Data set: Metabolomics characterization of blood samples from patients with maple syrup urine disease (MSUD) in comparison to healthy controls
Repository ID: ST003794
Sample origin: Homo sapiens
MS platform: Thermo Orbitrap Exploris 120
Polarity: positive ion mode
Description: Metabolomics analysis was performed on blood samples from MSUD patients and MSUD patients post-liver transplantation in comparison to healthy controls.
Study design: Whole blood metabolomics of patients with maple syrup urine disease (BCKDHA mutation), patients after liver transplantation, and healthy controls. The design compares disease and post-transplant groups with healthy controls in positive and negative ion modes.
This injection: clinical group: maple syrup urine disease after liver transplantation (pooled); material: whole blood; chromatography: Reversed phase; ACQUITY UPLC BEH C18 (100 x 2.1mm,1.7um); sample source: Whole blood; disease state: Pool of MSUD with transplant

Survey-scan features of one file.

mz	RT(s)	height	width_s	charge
466.3163	130	1.6e5	7	-
353.1385	130	1.1e5	4	-
336.3109	131	3.6e5	4	1
396.3320	131	3.2e5	3	1
308.2795	131	2.7e5	4	-
291.2530	131	2.3e5	4	-
394.2587	131	1.9e5	3	-
352.3057	131	2.9e5	3	1
335.2792	131	1.0e5	4	-
448.2906	131	4.0e5	22	-
774.5655	131	1.7e5	35	1
384.3472	131	1.6e5	4	1
401.2873	131	1.2e5	3	-
357.2610	131	1.0e5	4	-
425.2147	132	4.0e5	5	1
313.2348	132	1.7e5	5	-
530.3245	132	1.6e5	10	1
111.5220	132	1.4e5	3	-
191.0081	133	2.5e5	15	-
530.3479	133	4.1e5	3	1
610.3717	134	1.2e5	5	-
130.1592	134	1.5e6	16	-
546.4001	134	1.4e5	4	1
175.0341	135	1.1e6	12	-
637.3057	135	6.3e5	3	1
458.3477	135	2.4e5	3	1
502.3740	135	2.1e5	3	-
618.2472	135	1.5e5	9	1
414.3214	135	1.4e5	4	-
659.2879	135	5.5e5	3	1
695.3589	135	4.3e5	3	1
75.8186	135	2.0e5	3	-
710.3950	135	1.9e5	3	1
675.2617	135	1.9e5	3	1
429.3727	135	1.2e5	10	-
680.3479	135	1.2e5	3	-
442.3529	135	1.2e5	4	-
700.3142	135	1.1e5	2	-
72.7040	135	1.1e5	3	-
586.4528	135	1.1e5	4	-
378.3214	136	8.9e5	4	1
406.3527	136	3.1e5	3	1
576.3323	136	9.5e5	3	1
519.3253	136	7.6e5	13	1
366.3213	136	2.2e5	4	1
531.2743	136	1.8e5	4	1
454.3739	136	1.5e5	5	-
580.3614	136	1.4e5	12	-
542.4267	136	1.4e5	4	1
498.4001	136	1.3e5	5	-
569.2303	136	1.3e5	3	1
498.3461	136	5.8e5	12	-
548.3009	136	3.1e5	4	1
322.2952	136	1.9e5	4	1
110.5218	137	2.0e5	1	-
305.2687	137	1.5e5	4	-
410.3476	137	2.1e5	5	1
327.2506	137	1.7e5	4	-
407.2791	137	1.1e5	4	-
450.3215	138	7.9e5	6	1
247.1666	138	5.8e5	36	-
594.3769	138	5.1e5	8	1
422.2901	138	2.1e5	6	1
405.2636	138	1.4e5	3	-
586.3094	138	1.4e5	16	1
554.3931	138	1.2e5	13	-
523.3591	138	5.7e5	11	-
544.3377	138	4.3e5	14	1
452.3371	138	2.3e5	6	-
111.5218	138	1.3e5	2	-
352.3210	138	1.2e5	5	-
616.3590	139	1.4e5	9	1
429.2612	139	1.2e5	6	-
644.4948	139	6.7e5	5	1
180.9898	139	2.3e5	5	-
205.0171	139	2.3e5	5	-
99.0139	139	1.7e5	3	-
282.9104	139	1.6e5	5	-
437.3025	139	1.5e5	4	-
460.3785	139	1.1e5	4	-
109.5218	139	1.1e5	4	-
159.9692	139	3.9e5	5	-
688.5210	139	3.3e5	5	1
130.5334	139	3.1e5	5	-
415.3206	139	1.8e5	4	-
132.5313	139	1.8e5	4	-
195.9934	139	1.6e5	5	-
188.9785	139	1.4e5	6	-
138.9954	139	1.3e5	4	-
142.9912	139	1.1e5	5	-
141.9586	140	1.1e6	5	-
139.9880	140	4.6e5	5	-
111.5221	140	1.9e5	3	-
110.5205	140	1.7e5	4	-
97.5145	140	1.5e5	5	-
143.9589	140	1.5e5	5	-
560.3116	140	1.3e5	8	-
596.2650	140	1.2e5	5	-
605.4239	140	1.1e5	4	1
89.5069	140	1.4e6	4	-
600.4685	140	1.4e6	4	1
186.9810	140	9.9e5	5	-
110.5219	140	6.3e5	5	-
99.5125	140	2.7e5	4	-
296.1464	140	2.6e5	4	-
226.0121	140	2.1e5	6	-
141.9834	140	1.9e5	5	-
577.3713	140	1.5e5	4	-
209.9460	140	1.4e5	5	-
207.0175	140	1.4e5	4	-
90.5070	140	1.3e5	6	-
118.5278	140	1.3e5	4	-
621.3973	140	1.1e5	4	-
154.9902	140	1.3e6	5	-
534.2959	140	6.7e5	12	-
113.9639	140	3.9e5	4	-
561.3974	140	2.4e5	4	1
406.7479	140	2.1e5	4	2
798.5400	140	1.0e5	11	-
109.0226	140	4.2e5	4	-
533.3453	140	2.1e5	4	1
584.4734	140	1.6e5	5	-
161.9696	140	1.1e5	5	-
517.3713	141	3.6e5	5	1
540.4472	141	3.2e5	5	1
820.5261	141	2.3e5	9	1
418.7480	141	1.2e5	5	-
445.2926	141	1.1e5	4	-
408.3684	141	1.0e6	5	1
429.3187	141	8.8e5	5	1
452.3947	141	6.4e5	6	1
496.4207	141	6.1e5	5	1
363.3105	141	4.6e5	5	1
489.3191	141	2.0e5	4	-
443.2195	141	2.0e5	6	1
345.2570	141	1.1e5	4	-
401.2664	141	1.0e5	4	-
364.3422	141	8.2e5	6	1
473.3450	141	5.9e5	5	1
385.2925	141	5.6e5	5	1
121.9663	141	2.0e5	24	-
535.2994	141	1.8e5	11	-
427.2455	141	2.5e5	6	-
151.0965	141	1.7e5	4	-
123.9645	141	1.2e5	25	-
147.9837	141	1.2e5	11	-
407.3365	141	1.1e5	3	-
103.9556	141	1.1e5	5	-
384.3472	142	2.0e5	5	-
492.3635	142	1.2e5	6	-
796.5261	142	3.2e5	32	1
514.3770	142	1.3e5	4	-
666.4347	143	3.3e5	8	1
297.2399	143	1.2e5	3	-
336.3109	143	6.2e5	6	1
341.2662	143	4.0e5	6	1
319.2843	143	2.7e5	5	1
688.4163	143	1.3e5	8	-
622.4084	143	1.9e5	10	1
448.3632	143	1.3e5	3	-
448.3374	143	1.2e5	4	2
398.3629	144	3.6e5	6	-
772.5493	144	2.8e5	25	-
470.3505	144	1.8e5	6	2
741.5275	144	1.7e5	22	-
744.5551	144	1.6e5	29	-
420.3321	144	1.2e5	4	-
83.0605	144	9.8e5	1	-
99.0555	144	5.7e5	1	-
87.0918	144	5.7e5	1	-
128.1184	144	5.6e5	1	-
111.0919	144	3.5e5	1	-
113.1075	144	2.2e5	1	-
804.5524	144	5.9e5	26	-
454.2929	144	3.1e5	24	-
86.9527	144	1.4e5	36	-
450.3790	145	3.9e5	5	1
746.5638	145	2.4e5	6	-
773.5528	145	1.3e5	23	-
554.1761	145	4.2e5	4	1
115.1232	145	2.4e5	92	-
478.4103	145	1.6e5	3	1
582.2075	145	1.9e5	4	1
377.2291	146	1.4e6	4	1
409.2012	146	2.8e5	4	1
282.1362	146	1.4e5	4	2
371.1011	146	1.2e5	4	-
165.1135	146	2.4e5	25	-
554.4628	146	1.9e5	5	-
702.5370	146	3.8e5	5	1
833.5880	146	1.2e5	15	-
658.5105	147	6.6e5	5	1
531.3869	147	2.7e5	5	-
399.2109	147	2.2e5	5	-
575.4131	147	1.5e5	5	-
610.1844	147	1.2e5	17	-
84.0809	147	1.0e5	20	-
614.4841	147	1.0e6	5	1
636.4240	147	3.9e5	9	-
818.5903	147	1.4e5	16	-
